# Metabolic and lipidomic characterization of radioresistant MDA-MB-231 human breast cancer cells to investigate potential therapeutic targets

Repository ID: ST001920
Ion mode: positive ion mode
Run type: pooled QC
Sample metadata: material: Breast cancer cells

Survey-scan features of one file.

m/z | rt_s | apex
800.9 | 100 | 6.5e4
800.5 | 100 | 5.4e4
760.5 | 100 | 1.1e5
787.1 | 100 | 1.2e5
802.2 | 100 | 6.3e4
1010.5 | 101 | 6.7e4
506.6 | 101 | 1.2e5
786.1 | 101 | 5.3e4
758.5 | 101 | 4.2e4
761.4 | 101 | 6.5e4
1013.2 | 101 | 5.6e4
1013.3 | 101 | 5.8e4
563.2 | 101 | 3.8e4
720.4 | 101 | 4.7e4
507.6 | 101 | 5.6e4
819.1 | 101 | 5.6e4
1011.9 | 102 | 8.2e4
788.9 | 102 | 5.7e4
732.5 | 102 | 5.7e4
785.3 | 102 | 3.9e4
720.1 | 102 | 3.7e4
787.9 | 102 | 6.9e4
800.7 | 103 | 5.8e4
801.2 | 103 | 7.9e4
803.4 | 103 | 6.8e4
506.6 | 103 | 1.2e5
787.2 | 103 | 1.2e5
761.4 | 103 | 5.4e4
1012.4 | 103 | 8.2e4
578.5 | 104 | 3.5e4
786.6 | 104 | 1.2e5
1011.5 | 104 | 1.1e5
803.0 | 104 | 9.0e4
818.9 | 104 | 6.0e4
732.5 | 104 | 5.1e4
594.9 | 104 | 3.8e4
818.4 | 104 | 4.1e4
762.6 | 105 | 3.5e4
1010.8 | 105 | 6.6e4
1011.8 | 105 | 9.4e4
